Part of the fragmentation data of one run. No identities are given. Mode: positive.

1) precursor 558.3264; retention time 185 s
70.013 8
72.030 2
98.015 2
126.016 5
166.055 2
167.086 3
171.118 8
195.085 5
199.116 4
229.131 7
230.134 2
263.119 98
264.122 17
265.124 2
327.195 2
360.180 100
361.182 24
362.185 3

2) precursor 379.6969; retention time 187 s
70.013 38
72.029 26
118.046 22
120.041 21
141.066 11
143.082 31
169.065 16
169.102 12
171.081 25
183.083 16
199.080 34
217.108 100
218.112 15
227.079 40
229.094 26
245.107 58
268.146 33
344.169 25

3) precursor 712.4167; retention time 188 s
141.066 2
155.047 1
183.094 3
215.113 1
217.109 1
223.094 3
229.131 9
230.134 1
292.159 1
320.156 3
439.238 7
440.241 2
456.264 1
467.234 2
599.329 5
600.332 2
695.390 2
712.417 100

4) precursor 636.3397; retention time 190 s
70.013 10
116.030 12
120.041 15
136.039 8
183.120 5
211.119 5
229.131 4
233.106 100
233.142 17
234.109 16
244.107 7
261.103 74
261.140 17
262.106 11
279.116 22
358.201 8
376.176 39
377.180 9

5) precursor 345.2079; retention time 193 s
70.013 27
86.048 8
110.029 100
111.032 6
138.029 9
178.104 29
179.107 4
183.120 10
206.103 8
211.119 5
223.131 99
224.133 13
229.131 38
230.134 4
234.101 4
251.129 89
252.132 12
330.179 8

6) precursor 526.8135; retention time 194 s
70.013 10
86.049 9
127.048 4
155.048 10
169.102 4
171.082 4
183.120 4
229.131 100
230.134 10
313.677 6
342.190 3
376.208 5
398.737 4
410.242 4
425.203 4
441.757 8
442.259 5
523.332 4

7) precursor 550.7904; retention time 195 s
70.013 10
133.023 6
136.039 20
155.048 12
183.120 13
213.062 13
217.109 13
230.090 100
231.093 12
235.121 18
245.107 11
252.113 11
263.119 10
337.210 34
338.213 7
365.207 25
366.210 6
399.193 9

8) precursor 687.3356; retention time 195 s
70.013 5
183.120 4
212.077 13
217.057 15
223.131 7
229.131 100
230.134 12
251.129 13
288.102 7
309.130 5
428.206 5
439.285 11
440.244 17
441.246 5
461.281 8
534.217 11
647.306 5
685.370 32

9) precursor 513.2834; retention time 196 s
70.013 9
72.030 5
120.041 11
171.118 31
195.085 6
199.117 10
217.109 10
227.079 7
245.092 100
246.096 12
342.168 27
343.171 6
358.201 9
427.263 12
455.259 31
456.262 9
472.286 14
486.267 7

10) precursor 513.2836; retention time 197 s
70.013 14
72.030 7
116.030 9
120.041 14
171.118 31
195.085 7
199.118 10
217.109 13
227.080 11
245.093 100
246.096 13
342.168 29
358.200 10
427.262 14
455.260 31
456.262 10
472.287 15
486.266 8

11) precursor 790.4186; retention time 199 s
120.041 9
136.039 8
155.048 9
217.109 6
229.131 52
230.134 7
233.105 15
245.107 9
261.103 20
286.158 25
383.219 100
384.222 21
408.183 10
505.240 6
530.295 15
562.264 6
627.351 7
790.419 95

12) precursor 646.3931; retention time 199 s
116.030 4
180.083 100
181.087 10
183.120 15
208.082 5
211.118 19
229.131 7
244.107 8
275.168 5
293.180 55
294.182 9
321.177 59
322.181 12
326.193 10
341.169 12
428.206 5
531.325 8
646.393 19

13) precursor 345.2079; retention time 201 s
70.013 25
86.049 9
110.029 99
111.032 6
116.029 6
138.029 9
166.029 7
178.104 26
183.120 10
206.102 7
211.119 5
223.131 100
224.134 12
229.132 37
234.102 4
251.129 85
252.132 12
330.180 8

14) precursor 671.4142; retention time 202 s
70.013 2
120.041 4
126.016 3
167.086 1
171.118 3
195.085 3
199.117 4
217.108 6
245.107 9
263.119 2
279.152 7
342.168 4
360.180 6
376.212 20
377.216 5
473.271 100
474.274 30
475.277 5

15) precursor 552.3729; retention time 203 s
70.013 9
86.049 7
98.015 1
126.016 2
183.120 35
184.123 4
211.118 51
212.122 6
215.114 2
229.131 100
230.134 13
306.201 3
324.214 10
325.216 2
342.226 5
421.273 2
439.284 4
552.374 11

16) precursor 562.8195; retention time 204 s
70.013 19
171.118 74
199.081 49
199.117 32
227.079 67
229.095 23
245.103 29
292.149 22
326.157 20
342.168 45
344.169 100
345.172 18
427.263 22
455.259 66
456.263 20
472.286 34
486.267 17
555.328 22

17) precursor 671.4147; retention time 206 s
70.013 2
120.041 4
126.016 3
167.086 2
171.118 3
195.085 3
199.117 4
217.108 7
245.107 9
263.119 2
279.152 8
342.168 4
360.180 6
376.213 20
377.215 5
473.271 100
474.274 29
475.276 4

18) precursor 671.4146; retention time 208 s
70.013 3
120.041 4
126.016 3
171.118 3
195.085 3
197.101 1
199.117 4
217.109 7
245.106 9
263.120 2
279.152 7
342.169 4
360.180 6
376.213 19
377.215 4
473.271 100
474.274 28
475.277 4

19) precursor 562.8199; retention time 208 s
70.013 28
171.118 67
199.081 46
199.117 31
217.109 27
227.079 63
229.095 23
230.091 100
245.105 37
261.140 38
289.137 35
337.210 28
342.168 44
344.169 88
365.207 22
427.263 20
455.259 57
472.286 29

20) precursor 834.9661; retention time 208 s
136.039 50
169.102 16
181.067 31
197.101 17
229.132 81
275.083 14
292.112 100
293.115 15
421.163 77
422.167 17
527.279 71
528.282 33
604.317 16
624.879 35
625.381 26
689.402 14
730.382 20
834.968 84

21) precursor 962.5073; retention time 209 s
217.108 18
227.079 31
229.131 13
245.105 22
268.146 16
326.156 48
383.219 22
471.218 21
473.233 16
548.269 100
549.271 30
570.290 24
627.351 11
740.400 24
741.404 11
792.398 81
793.401 35
962.506 65

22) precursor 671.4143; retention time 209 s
70.013 3
120.040 5
126.016 3
171.118 3
195.085 4
199.117 4
217.109 7
229.131 3
244.107 2
245.106 10
279.151 7
342.169 5
360.180 6
376.212 20
377.215 5
473.270 100
474.273 29
475.275 4

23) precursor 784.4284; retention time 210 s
169.102 13
197.101 50
198.104 6
199.080 7
217.108 21
227.079 23
229.131 5
245.105 16
294.164 25
344.169 100
345.171 19
413.246 8
441.243 15
471.218 5
491.245 7
588.302 39
589.305 14
784.428 11

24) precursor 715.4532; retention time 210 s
136.050 21
164.050 58
165.052 6
166.029 6
183.120 8
211.118 11
229.131 87
230.134 11
249.150 32
277.147 100
278.150 17
279.126 8
439.284 25
440.288 6
459.301 6
487.298 29
488.301 9
715.454 77

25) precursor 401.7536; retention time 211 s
70.013 20
86.049 9
110.029 27
166.029 27
178.103 8
183.120 11
211.118 9
223.131 25
229.131 63
230.134 8
234.102 23
251.129 100
252.133 17
261.114 14
279.126 14
364.223 58
365.226 12
376.187 34

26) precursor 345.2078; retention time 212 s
70.013 27
86.049 13
110.029 100
111.032 5
138.029 7
166.029 6
178.104 31
183.120 11
206.103 7
211.118 5
214.104 7
223.131 96
224.135 12
229.131 31
244.143 5
251.129 79
252.132 9
330.176 6

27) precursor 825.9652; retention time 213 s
199.081 8
227.079 23
229.130 8
230.091 17
296.180 14
331.147 14
344.169 100
345.172 17
395.255 11
455.260 9
527.279 11
583.323 34
584.325 13
626.352 17
707.412 18
708.410 9
725.423 50
726.426 20

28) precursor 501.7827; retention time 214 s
70.013 21
86.049 22
120.041 11
136.039 42
155.048 20
183.120 11
185.136 45
213.134 28
217.108 26
229.131 100
230.134 12
233.106 9
245.107 26
261.103 11
286.158 26
383.219 43
384.223 8
399.194 18

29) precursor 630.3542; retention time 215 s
70.013 6
110.029 5
183.120 3
187.079 20
188.082 2
211.118 2
215.077 6
229.131 100
230.134 13
231.140 2
251.129 4
344.131 3
365.182 2
458.181 4
461.280 3
494.232 3
571.272 4
607.319 3

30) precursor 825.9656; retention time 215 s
227.079 21
229.131 19
230.091 23
245.102 9
296.180 16
331.148 17
344.169 100
345.172 21
360.181 14
395.255 12
527.280 10
583.323 37
584.325 13
626.351 15
707.413 20
708.407 13
725.423 47
726.427 19

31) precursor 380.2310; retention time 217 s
70.013 7
86.049 2
109.021 1
162.070 1
180.083 100
181.086 10
183.120 2
207.097 1
208.082 2
211.119 2
229.131 19
230.135 3
275.168 2
293.180 20
294.183 4
321.178 22
322.180 4

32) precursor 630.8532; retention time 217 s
70.013 7
86.049 2
110.029 5
183.119 4
187.079 27
188.083 3
211.119 2
215.078 8
229.131 100
230.135 12
245.093 4
251.129 5
344.133 2
366.168 2
458.183 2
461.278 3
479.257 2
608.304 3

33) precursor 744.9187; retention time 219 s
70.013 8
169.102 46
197.101 14
211.119 7
229.131 100
230.135 11
338.121 36
409.200 35
410.201 7
437.196 55
438.198 15
441.302 7
473.270 7
550.286 15
607.307 8
624.878 9
625.377 10
686.402 11

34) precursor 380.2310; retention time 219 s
70.013 7
86.049 2
109.021 1
110.029 2
180.083 100
181.086 10
183.120 2
207.098 1
208.083 3
211.118 2
229.131 19
230.134 3
275.168 2
293.180 20
294.184 4
303.166 1
321.178 22
322.181 4

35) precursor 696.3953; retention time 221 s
70.013 7
86.049 6
120.041 7
195.084 5
200.112 42
217.109 5
228.111 14
229.130 12
245.092 100
246.096 12
342.169 17
427.262 6
428.205 6
455.259 15
472.286 8
583.324 37
584.327 13
638.353 13

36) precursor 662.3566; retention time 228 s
70.013 10
112.070 24
116.029 15
146.061 13
233.105 100
234.110 13
244.107 24
259.160 96
260.163 15
261.103 78
262.107 12
279.116 22
287.157 56
288.160 12
341.169 21
376.176 50
377.180 10
384.217 12

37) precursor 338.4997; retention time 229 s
70.013 25
84.033 18
110.029 100
120.041 17
129.064 29
130.048 20
147.078 39
155.059 11
184.079 9
217.108 21
226.104 12
226.132 12
240.107 12
244.144 79
245.146 11
248.129 9
266.141 19
313.172 9

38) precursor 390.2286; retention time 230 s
84.031 5
110.030 9
120.040 23
129.063 4
131.035 6
132.042 46
133.047 5
143.050 4
146.062 5
188.114 100
189.118 16
194.101 5
231.126 16
245.143 18
273.138 7
277.136 47
278.140 7
390.227 5

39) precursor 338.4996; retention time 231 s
70.013 18
84.033 20
110.029 100
120.040 16
129.064 31
130.048 22
147.078 42
184.079 12
217.108 25
226.104 14
226.130 11
240.106 11
244.143 98
245.147 11
248.130 10
266.141 21
274.135 11
313.171 12

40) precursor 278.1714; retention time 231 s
91.008 47
105.027 55
117.029 64
129.031 21
155.052 41
178.048 30
179.055 40
179.124 29
191.057 100
192.063 28
193.073 15
203.059 28
204.066 31
205.075 53
218.084 61
233.109 88
234.113 18
278.172 43

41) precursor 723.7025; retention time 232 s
120.041 30
205.092 51
212.114 20
226.094 26
229.131 16
269.086 20
296.143 15
323.157 50
380.161 15
395.220 20
397.155 18
430.222 22
485.235 28
527.279 100
528.281 30
673.347 24
682.353 30
682.859 22

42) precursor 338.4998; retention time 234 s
70.013 24
84.033 22
110.029 100
111.032 8
120.040 16
129.064 28
130.048 20
147.077 36
155.058 10
217.108 18
226.104 11
226.131 12
240.107 8
244.144 77
245.148 11
248.128 8
266.142 18
313.173 9

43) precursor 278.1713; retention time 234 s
91.008 47
105.027 58
117.029 72
129.031 27
155.052 41
178.048 30
179.054 39
179.124 30
191.057 100
192.062 34
193.073 16
203.059 24
204.066 42
205.074 56
218.084 70
219.088 15
233.109 89
278.171 44

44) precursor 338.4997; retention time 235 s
70.013 22
84.032 16
110.029 100
120.040 12
129.064 27
130.048 15
147.078 35
155.059 10
184.079 7
217.108 19
226.105 11
226.130 13
240.107 8
244.144 80
245.146 8
248.130 10
266.141 17
313.172 12

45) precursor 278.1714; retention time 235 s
91.008 42
105.027 68
117.029 70
129.031 19
155.052 46
178.048 28
179.055 42
179.124 36
191.057 100
192.063 36
193.074 18
203.059 27
204.065 35
205.074 60
218.084 62
233.110 86
234.111 18
278.170 33

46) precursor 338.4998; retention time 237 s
70.013 20
84.033 17
110.029 100
120.040 13
129.064 28
130.048 16
147.078 42
155.058 8
184.080 8
217.108 21
226.105 12
226.131 11
240.107 9
244.144 78
245.146 10
248.129 9
266.142 14
313.170 10

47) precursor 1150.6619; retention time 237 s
225.136 14
227.078 6
322.199 7
342.167 15
344.170 20
455.259 27
456.260 9
472.234 15
583.323 100
584.325 35
585.325 11
679.421 7
807.482 34
808.485 13
926.510 87
927.507 46
928.511 16
1150.661 23

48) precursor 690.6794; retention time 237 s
70.013 12
120.041 24
195.085 16
212.114 13
226.094 20
229.132 37
269.088 19
323.156 26
331.146 36
380.160 16
395.219 13
397.156 16
428.206 100
429.209 25
485.235 18
673.345 20
682.355 18
682.856 15

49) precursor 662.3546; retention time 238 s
116.030 21
120.041 31
147.042 24
183.120 21
229.131 31
233.105 48
244.107 100
245.104 23
259.160 31
261.104 36
269.089 19
278.131 24
287.158 33
341.169 99
342.172 22
376.174 25
395.220 22
397.154 17

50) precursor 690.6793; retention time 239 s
120.041 28
212.115 13
226.094 17
229.131 37
251.129 11
269.087 15
296.144 12
323.156 23
331.147 40
380.162 16
395.219 15
397.153 12
428.206 100
429.209 24
632.821 11
673.343 19
682.353 14
682.857 11

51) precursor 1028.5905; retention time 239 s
211.155 8
229.132 18
239.153 19
286.158 7
383.219 100
384.222 22
399.193 9
402.229 26
408.184 8
499.289 7
618.366 6
627.351 68
628.355 21
646.360 14
647.365 7
790.418 14
791.426 7
1028.592 11

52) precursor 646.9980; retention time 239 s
70.013 14
120.041 23
195.086 18
226.093 15
229.131 26
266.104 22
278.131 16
303.155 15
323.156 18
331.149 28
363.165 16
419.711 20
428.207 100
429.211 25
558.290 15
567.293 15
616.832 26
628.297 15

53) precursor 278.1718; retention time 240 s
91.008 50
98.931 13
105.026 64
117.029 64
129.031 26
155.052 39
178.047 24
179.054 41
179.123 25
191.057 100
192.062 27
193.073 15
203.058 28
204.066 30
205.074 42
218.084 59
233.109 83
278.172 43

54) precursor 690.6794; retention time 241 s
120.041 22
195.083 15
212.114 15
226.094 20
229.131 32
269.087 19
296.145 12
323.156 23
331.146 34
380.161 14
395.219 14
397.155 15
428.205 100
429.208 27
485.236 14
673.342 18
682.354 20
682.852 15

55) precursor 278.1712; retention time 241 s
91.008 39
105.027 85
115.013 15
117.029 79
129.031 31
155.052 56
178.046 24
179.055 43
179.125 18
191.057 100
192.062 32
203.059 33
204.066 44
205.074 56
218.083 73
233.109 86
234.114 15
278.171 42

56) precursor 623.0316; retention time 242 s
183.119 5
229.130 4
273.115 4
289.926 6
331.939 9
351.947 7
353.942 4
393.960 15
413.967 11
415.962 8
455.980 13
457.977 5
475.986 21
477.984 31
540.002 83
541.007 9
558.014 29
623.032 100

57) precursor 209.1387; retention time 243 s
68.993 3
80.997 2
82.004 12
83.010 4
110.029 7
124.023 2
125.068 100
126.072 5
147.056 1
149.074 2
151.048 1
153.070 1
167.086 16
168.090 1
179.089 2
191.127 1
209.139 21

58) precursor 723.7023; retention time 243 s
120.041 29
156.105 18
205.092 56
212.113 23
226.094 26
229.131 34
269.087 21
323.156 58
380.161 18
397.156 16
430.222 30
485.234 25
527.279 100
528.280 34
673.343 22
674.350 16
682.355 19
682.854 21

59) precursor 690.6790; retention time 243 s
120.041 23
212.113 12
226.095 14
229.131 26
269.086 16
296.143 11
323.156 18
331.147 36
380.162 15
395.218 12
397.158 15
428.206 100
429.209 22
485.236 14
632.816 11
673.344 13
682.353 14
682.853 13

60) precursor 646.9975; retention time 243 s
110.029 17
120.041 31
195.084 15
226.096 24
229.130 24
235.093 14
266.104 20
315.138 15
323.157 22
331.147 38
363.167 20
419.714 28
420.212 16
428.206 100
429.208 27
558.289 18
616.830 19
628.295 18

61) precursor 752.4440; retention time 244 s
70.013 24
86.049 99
118.046 16
120.040 29
197.101 25
211.119 24
229.131 25
231.147 89
233.141 57
244.108 55
261.140 100
262.141 23
292.110 17
315.193 23
374.234 43
421.163 16
428.204 21
440.241 27

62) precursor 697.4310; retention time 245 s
70.013 3
98.051 3
120.040 3
195.085 3
197.136 9
211.155 4
217.108 6
225.136 10
245.106 7
279.152 6
342.167 4
360.179 5
376.211 18
377.216 5
428.205 3
473.271 100
474.273 29
475.276 5

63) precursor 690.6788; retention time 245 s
120.041 26
195.083 12
212.113 11
226.095 15
229.131 25
269.087 21
314.120 11
323.155 24
331.148 37
380.161 18
395.218 13
397.154 14
428.205 100
429.207 28
485.236 19
673.344 15
682.354 16
682.853 13

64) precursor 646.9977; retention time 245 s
70.014 15
120.041 34
226.094 21
229.131 23
235.097 16
266.104 27
278.131 19
323.158 26
331.147 41
363.165 18
395.219 16
419.713 27
420.214 15
428.206 100
429.208 20
607.824 16
616.832 21
628.290 16

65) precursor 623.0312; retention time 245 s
331.938 8
351.946 6
353.944 4
393.960 13
413.966 9
415.965 12
455.980 13
457.971 4
475.988 15
477.983 30
540.003 77
541.010 8
558.013 32
623.032 100

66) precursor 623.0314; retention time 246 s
229.132 4
331.940 8
351.948 5
353.946 4
393.961 13
413.970 9
415.964 10
455.980 13
457.978 4
475.988 16
477.985 28
540.003 76
541.004 9
558.014 27
623.032 100

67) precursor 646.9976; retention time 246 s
120.040 41
195.084 15
226.095 21
229.130 16
266.106 28
278.130 19
323.157 29
331.148 40
363.167 24
395.220 19
419.712 27
428.207 100
429.208 22
526.266 17
608.331 18
616.830 21
617.336 28
628.295 22

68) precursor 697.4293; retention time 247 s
120.040 13
195.086 5
197.137 8
217.109 9
225.137 10
226.094 5
229.129 8
245.106 11
279.153 7
323.157 5
331.146 7
342.168 7
360.176 5
376.212 17
428.205 14
473.271 100
474.274 27
475.274 5

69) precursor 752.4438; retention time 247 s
70.014 33
86.048 92
120.041 55
169.104 23
229.130 56
230.089 23
231.147 99
232.150 25
233.141 54
244.108 51
261.141 100
262.143 24
315.185 23
344.171 27
374.233 34
428.207 53
429.211 25
440.242 25

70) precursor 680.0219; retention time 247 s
120.040 54
205.092 46
212.112 35
226.095 44
229.132 64
266.104 37
323.157 85
363.167 47
395.222 40
405.713 34
419.711 42
420.212 39
430.222 39
526.261 34
527.279 100
528.283 31
616.832 41
628.296 30

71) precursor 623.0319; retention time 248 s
229.131 4
289.926 6
331.940 8
351.949 6
393.959 15
413.967 11
415.962 11
455.982 12
475.987 16
477.984 29
478.984 4
540.002 74
541.009 9
558.013 24
623.031 100

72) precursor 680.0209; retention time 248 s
120.040 42
183.120 26
205.092 41
212.114 23
226.095 26
229.131 49
244.109 20
266.105 31
315.138 20
323.156 35
363.167 44
410.195 21
419.714 29
420.212 22
527.279 100
528.276 24
616.833 23
617.332 22

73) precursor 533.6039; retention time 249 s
70.013 26
110.029 47
116.030 100
127.047 14
129.063 19
136.039 21
155.051 12
169.104 34
197.101 18
226.132 23
227.078 59
229.131 41
230.136 12
266.142 27
274.135 17
371.678 13
389.210 13
395.199 14

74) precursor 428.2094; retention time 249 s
70.013 40
83.996 34
86.047 26
101.027 40
110.029 77
183.122 22
217.092 82
235.096 29
252.057 22
266.106 34
269.087 100
302.130 58
363.166 26
366.162 28
380.164 87
380.661 46
391.165 23
397.155 58

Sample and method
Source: Paenibacillus peoriae
MS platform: impact HD
Run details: medium: DSMZ medium 535; strain: DSM 8320; extract: methanol; setting: growth temperature 28 C
Data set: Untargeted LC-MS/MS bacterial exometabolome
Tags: Natural products
